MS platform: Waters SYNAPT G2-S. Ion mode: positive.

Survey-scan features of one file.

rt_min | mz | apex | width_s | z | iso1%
20.16 | 474.460 | 4.1e2 | 48 | - | -
20.16 | 631.112 | 3.8e2 | 9 | - | -
20.16 | 335.337 | 3.4e2 | 22 | - | -
20.16 | 300.020 | 3.2e2 | 18 | - | -
20.16 | 332.964 | 2.6e2 | 12 | - | -
20.18 | 247.028 | 4.9e2 | 27 | - | -
20.18 | 401.212 | 4.4e2 | 16 | - | -
20.18 | 803.231 | 4.2e2 | 7 | - | -
20.18 | 143.037 | 4.0e2 | 13 | - | -
20.18 | 708.116 | 3.4e2 | 9 | - | -
20.18 | 245.013 | 2.4e2 | 34 | - | -
20.18 | 342.014 | 2.2e2 | 14 | - | -
20.18 | 371.098 | 2.1e2 | 10 | - | -
20.18 | 327.015 | 1.9e2 | 9 | - | -
20.20 | 762.200 | 4.6e2 | 5 | - | -
20.20 | 158.977 | 2.9e2 | 34 | - | -
20.22 | 360.951 | 4.7e2 | 7 | - | -
20.22 | 114.892 | 3.8e2 | 27 | - | -
20.22 | 472.446 | 3.4e2 | 44 | 1 | 48
20.22 | 496.953 | 2.3e2 | 5 | - | -
20.24 | 392.243 | 2.7e2 | 17 | - | -
20.24 | 258.957 | 2.3e2 | 21 | - | -
20.24 | 160.985 | 2.1e2 | 11 | - | -
20.24 | 373.182 | 2.0e2 | 41 | - | -
20.25 | 460.473 | 4.5e2 | 13 | - | -
20.25 | 763.208 | 4.3e2 | 13 | - | -
20.25 | 209.170 | 4.2e2 | 14 | - | -
20.25 | 111.091 | 3.5e2 | 8 | - | -
20.25 | 324.982 | 2.3e2 | 10 | - | -
20.25 | 332.937 | 2.2e2 | 8 | - | -
20.25 | 480.972 | 2.0e2 | 20 | - | -
20.27 | 725.220 | 3.7e2 | 14 | - | -
20.27 | 837.227 | 3.5e2 | 7 | - | -
20.27 | 375.092 | 2.8e2 | 11 | - | -
20.27 | 400.977 | 2.6e2 | 7 | - | -
20.29 | 307.048 | 3.4e2 | 19 | - | -
20.29 | 539.155 | 3.1e2 | 9 | - | -
20.29 | 329.030 | 2.1e2 | 24 | - | -
20.30 | 341.014 | 6.6e2 | 23 | - | -
20.30 | 415.033 | 5.3e2 | 19 | - | -
20.30 | 519.132 | 2.7e2 | 6 | 1 | 48
20.30 | 301.021 | 2.2e2 | 8 | - | -
20.32 | 452.915 | 2.1e2 | 6 | - | -
20.34 | 360.954 | 3.4e2 | 27 | - | -
20.34 | 420.961 | 2.9e2 | 10 | - | -
20.34 | 344.979 | 1.9e2 | 8 | - | -
20.36 | 460.478 | 3.5e2 | 8 | - | -
20.36 | 762.223 | 3.3e2 | 9 | - | -
20.36 | 394.435 | 2.8e2 | 14 | - | -
20.36 | 226.105 | 2.6e2 | 26 | - | -
20.36 | 258.995 | 2.5e2 | 24 | - | -
20.36 | 614.184 | 2.3e2 | 11 | - | -
20.36 | 407.176 | 2.2e2 | 9 | - | -
20.36 | 403.409 | 2.1e2 | 36 | - | -
20.37 | 632.104 | 3.1e2 | 20 | - | -
20.37 | 143.036 | 2.9e2 | 11 | - | -
20.37 | 141.050 | 2.7e2 | 16 | - | -
20.37 | 543.560 | 2.1e2 | 8 | - | -
20.37 | 157.973 | 2.0e2 | 14 | - | -
20.37 | 357.060 | 2.0e2 | 8 | - | -
20.39 | 294.925 | 4.0e2 | 19 | - | -
20.39 | 335.340 | 3.2e2 | 9 | - | -
20.39 | 502.489 | 2.9e2 | 9 | 1 | 47
20.39 | 637.297 | 2.9e2 | 25 | - | -
20.39 | 172.941 | 2.6e2 | 43 | - | -
20.39 | 277.102 | 2.3e2 | 17 | - | -
20.39 | 783.130 | 2.3e2 | 11 | - | -
20.39 | 392.901 | 2.2e2 | 12 | - | -
20.41 | 136.939 | 2.7e2 | 12 | - | -
20.41 | 348.322 | 2.6e2 | 21 | - | -
20.41 | 689.185 | 2.2e2 | 9 | - | -
20.41 | 170.126 | 2.2e2 | 17 | - | -
20.41 | 226.010 | 2.1e2 | 22 | - | -
20.42 | 802.238 | 6.6e2 | 22 | 1 | 43
20.42 | 326.962 | 3.5e2 | 33 | - | -
20.42 | 417.031 | 2.6e2 | 22 | - | -
20.42 | 202.965 | 2.3e2 | 13 | - | -
20.42 | 234.914 | 2.0e2 | 16 | - | -
20.47 | 631.109 | 4.6e2 | 8 | - | -
20.47 | 192.136 | 2.6e2 | 11 | - | -
20.47 | 709.123 | 2.5e2 | 16 | - | -
20.47 | 423.469 | 2.2e2 | 10 | - | -
20.49 | 258.277 | 4.7e2 | 59 | - | -
20.49 | 278.951 | 3.4e2 | 26 | - | -
20.49 | 376.353 | 3.1e2 | 32 | - | -
20.49 | 615.443 | 2.7e2 | 7 | - | -
20.49 | 375.210 | 2.1e2 | 44 | - | -
20.49 | 392.239 | 2.0e2 | 15 | - | -
20.50 | 539.160 | 2.7e2 | 8 | - | -
20.50 | 374.374 | 2.5e2 | 41 | - | -
20.52 | 266.997 | 3.3e2 | 16 | - | -
20.52 | 321.127 | 2.7e2 | 6 | - | -
20.52 | 283.047 | 2.3e2 | 9 | - | -
20.52 | 357.065 | 2.0e2 | 17 | - | -
20.52 | 259.937 | 2.0e2 | 11 | - | -
20.52 | 637.460 | 1.9e2 | 14 | - | -
20.54 | 785.231 | 4.3e2 | 19 | - | -
20.54 | 763.215 | 3.7e2 | 6 | - | -
20.56 | 158.994 | 2.7e2 | 10 | - | -
20.56 | 207.030 | 2.5e2 | 15 | - | -
